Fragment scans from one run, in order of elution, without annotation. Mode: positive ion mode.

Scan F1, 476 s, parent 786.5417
117.096	7
175.138	6
215.150	3
233.182	3
786.541	100

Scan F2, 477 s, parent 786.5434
81.035	1
117.097	4
175.139	3
186.127	2
233.179	3
429.291	1
786.542	100

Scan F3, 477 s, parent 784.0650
81.040	15
115.081	24
117.097	84
118.102	15
157.108	24
175.136	100
186.129	59
215.151	23
233.179	73
291.217	34
313.198	15
737.515	15

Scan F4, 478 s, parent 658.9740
136.065	34
157.128	100
233.180	30
429.275	34

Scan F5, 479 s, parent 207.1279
66.040	5
83.066	42
124.091	30
148.092	100
149.094	7
150.070	8
165.118	47
166.119	6
207.129	7

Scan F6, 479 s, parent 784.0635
81.039	14
115.081	17
117.096	100
118.100	10
157.110	14
175.137	63
186.129	35
215.147	28
233.176	30
313.203	13
429.280	14
447.292	10
545.376	9
784.059	12

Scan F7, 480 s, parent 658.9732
99.085	29
157.127	100
215.168	30
429.285	27
487.324	28
640.433	36

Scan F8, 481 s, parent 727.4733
87.051	10
200.128	3
203.133	6
261.174	2
291.221	3
704.982	3
727.474	100

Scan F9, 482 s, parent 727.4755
87.050	14
203.133	4
233.178	3
284.814	3
704.966	6
727.474	100

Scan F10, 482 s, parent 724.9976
87.050	100
117.096	35
551.516	23
704.964	23
721.484	31
722.488	28

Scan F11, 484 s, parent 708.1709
223.068	22
224.067	16
225.046	13
225.063	14
285.012	16
287.010	14
299.067	21
300.066	28
301.062	24
355.072	27
356.074	37
357.071	56
358.071	40
359.072	12
360.030	13
361.030	30
432.087	13
708.168	100

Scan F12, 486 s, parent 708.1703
223.068	41
224.068	17
225.064	20
287.007	26
299.071	20
300.064	23
301.064	36
355.073	38
356.073	41
357.071	71
358.072	61
359.068	20
360.030	21
361.029	25
362.030	17
373.099	25
432.087	19
708.170	100

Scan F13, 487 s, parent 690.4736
157.123	5
190.904	7
361.029	3
686.812	8
687.137	15
687.474	18
687.809	11
690.474	100

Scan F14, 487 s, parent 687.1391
117.094	9
157.126	18
190.906	19
223.068	12
351.233	10
355.070	15
359.031	11
429.094	10
685.443	14
687.140	100

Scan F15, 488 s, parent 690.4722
157.129	6
190.904	4
371.239	3
686.805	9
687.142	11
687.473	11
687.809	5
688.147	3
690.474	100

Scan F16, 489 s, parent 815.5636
117.097	8
157.129	2
175.139	8
186.128	2
233.179	2
291.219	3
389.259	2
487.327	2
815.562	100

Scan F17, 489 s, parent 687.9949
115.080	30
157.127	100
190.907	63
215.168	37
355.079	27
371.105	25
371.253	29
686.451	25

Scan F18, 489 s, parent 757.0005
87.049	18
203.132	4
233.178	4
733.495	5
735.002	3
756.998	100

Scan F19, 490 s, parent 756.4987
87.050	9
203.133	5
756.494	100

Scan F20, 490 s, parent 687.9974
99.085	43
157.128	100
158.132	25
190.906	46
215.167	29
223.071	30
545.377	27
686.108	22
686.455	26

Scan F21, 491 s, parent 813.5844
115.081	23
117.095	99
175.138	100
186.127	30
233.178	57
291.223	31
389.262	22

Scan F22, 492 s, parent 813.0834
117.098	100
175.137	79
186.130	39
244.167	25
313.200	37
371.245	21
389.258	27

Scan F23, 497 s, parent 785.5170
87.050	15
785.514	100

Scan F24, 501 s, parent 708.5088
157.126	21
439.208	11
495.269	68
496.269	17
551.329	80
552.334	20
553.339	8
607.391	100
608.398	37
609.399	15
663.455	74
664.456	40
665.466	8
704.970	22
705.472	26
706.152	35
706.494	30
706.819	35

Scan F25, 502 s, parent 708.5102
157.126	23
439.203	12
495.268	57
496.265	18
551.330	80
552.332	30
607.394	100
608.393	43
609.397	14
663.456	93
664.456	40
665.454	11
704.969	21
705.480	10
705.972	9
706.155	31
706.487	42
706.825	25

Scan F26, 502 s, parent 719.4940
157.126	5
495.269	19
496.269	5
551.328	38
552.330	10
607.335	2
607.391	28
608.394	15
663.376	2
663.457	23
664.457	7
719.494	100

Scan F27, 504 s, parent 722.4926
439.204	5
495.268	43
496.271	18
551.328	57
552.334	27
553.336	3
607.390	49
608.398	27
609.404	4
663.458	44
664.456	25
665.464	5
685.437	100
686.443	16
719.493	45
719.996	48
720.497	24

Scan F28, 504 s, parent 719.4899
157.125	6
439.222	12
495.268	54
496.269	18
551.329	89
552.336	19
607.390	100
608.395	21
663.396	6
663.458	64
664.452	13
719.495	86

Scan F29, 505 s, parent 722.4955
439.206	10
440.207	5
495.268	47
496.272	17
551.331	73
552.333	25
553.339	7
607.391	79
608.396	23
609.397	7
663.453	47
664.456	25
665.462	6
685.437	100
686.439	23
719.494	46
720.001	30
720.497	16

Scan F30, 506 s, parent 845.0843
117.097	8
175.135	6
843.579	12
845.090	100

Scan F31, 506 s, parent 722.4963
439.205	10
440.211	4
495.270	55
496.273	17
551.330	69
552.331	22
553.336	8
607.393	65
608.395	25
609.406	6
663.455	43
664.458	27
665.462	5
685.437	100
686.438	20
719.493	24
719.995	19
720.497	6

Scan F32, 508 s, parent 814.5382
87.049	15
814.539	100

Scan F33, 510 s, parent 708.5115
439.203	8
495.207	6
495.266	74
496.272	15
551.328	100
552.331	30
553.337	9
607.394	85
608.396	38
609.395	5
663.453	86
664.461	36
665.457	11
705.473	10
705.807	6
706.148	61
706.486	79
706.823	55

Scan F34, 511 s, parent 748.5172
99.086	7
117.097	6
157.125	7
177.124	5
495.272	9
551.328	8
663.455	8
664.457	5
748.517	100

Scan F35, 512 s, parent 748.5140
157.128	5
552.335	4
663.452	5
748.516	100

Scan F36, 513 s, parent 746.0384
99.086	36
117.097	34
157.125	100

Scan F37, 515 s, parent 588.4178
558.020	100

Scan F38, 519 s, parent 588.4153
475.997	99
558.005	100

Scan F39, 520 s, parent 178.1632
134.103	10
135.108	8
148.117	12
149.124	100
150.127	5
178.163	32

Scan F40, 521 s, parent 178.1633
134.104	8
135.037	5
148.117	27
149.124	100
150.129	5
178.162	60

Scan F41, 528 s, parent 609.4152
117.097	5
355.069	3
609.417	100

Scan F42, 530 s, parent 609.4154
175.137	4
233.176	3
355.073	2
609.416	100

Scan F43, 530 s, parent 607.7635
81.037	34
117.096	100
175.138	34
186.127	42
215.148	32
371.238	37
604.401	29
605.397	68

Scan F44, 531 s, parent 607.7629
117.096	47
175.137	65
255.163	26
313.203	37
604.420	32
605.418	100

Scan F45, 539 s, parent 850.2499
149.050	10
167.060	11
223.067	18
281.051	14
285.014	10
299.065	33
300.064	14
355.072	100
356.073	43
357.074	23
359.029	34
371.104	39
372.106	15
373.092	10
429.090	26
430.091	11
445.118	13
446.118	10

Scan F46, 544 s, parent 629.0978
175.139	5
186.126	5
223.066	8
281.052	2
285.014	5
299.069	5
355.074	10
356.066	2
359.039	2
373.091	3
447.298	3
629.096	100

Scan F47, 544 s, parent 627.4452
117.095	16
175.138	26
186.126	21
190.906	16
223.066	22
233.181	15
299.067	18
355.075	28
356.069	19
371.248	17
542.027	15
624.032	100
625.033	13
625.407	18

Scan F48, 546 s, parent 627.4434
115.081	12
117.096	47
175.136	22
223.064	13
285.011	13
299.065	20
313.203	10
355.072	40
357.064	9
409.276	9
624.034	100
625.026	10

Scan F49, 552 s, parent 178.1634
94.069	3
134.099	11
135.107	4
148.117	20
149.124	100
150.127	9
162.131	4
178.163	50

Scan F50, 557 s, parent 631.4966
223.065	4
418.257	15
474.219	5
474.312	95
475.319	34
476.321	5
530.310	6
530.376	93
531.381	41
532.385	9
586.439	100
587.443	36
588.450	10
628.418	5
628.763	47
629.099	46
629.430	28
629.763	18

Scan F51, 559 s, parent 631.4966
225.048	10
299.061	9
355.072	7
418.248	14
419.251	11
474.314	86
475.316	39
476.324	7
530.378	100
531.375	20
532.396	6
586.437	79
587.442	27
588.452	7
628.761	50
629.096	67
629.429	41
629.763	18

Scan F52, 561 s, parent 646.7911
117.095	31
128.148	10
175.135	21
608.420	100
609.419	24

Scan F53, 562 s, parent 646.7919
117.095	78
175.138	77
313.203	29
429.287	25
447.295	25
487.325	23
608.418	100
609.422	51

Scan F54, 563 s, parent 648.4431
117.095	5
175.138	4
233.178	3
389.254	2
429.281	2
545.357	2
608.423	7
609.425	2
646.440	3
646.930	5
648.441	100

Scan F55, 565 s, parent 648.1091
81.034	2
117.096	4
175.137	5
186.129	2
291.218	2
313.200	3
371.244	1
380.256	1
409.265	2
447.298	2
608.410	2
609.438	1
621.415	2
646.433	3
648.110	100

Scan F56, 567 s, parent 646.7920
90.982	31
117.095	48
175.135	100
184.890	24
186.128	30
233.175	61
255.154	27
313.204	27
371.244	32
380.245	26
389.251	39
429.288	29
447.295	32
487.327	26
505.335	28
608.418	27

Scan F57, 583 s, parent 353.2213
124.091	19
148.092	42
149.093	6
189.119	5
230.144	100
231.144	11
254.138	4

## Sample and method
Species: Staphylococcus aureus
Mass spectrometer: maXis
Preparation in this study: Untargeted reversed-phase C18 HRLC-MS/MS on a maXis instrument.
Method: RP-C18 untargeted LC-MS/MS, maXis
Medium: RPMI
Data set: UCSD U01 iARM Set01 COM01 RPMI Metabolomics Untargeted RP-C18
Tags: UCSD U01
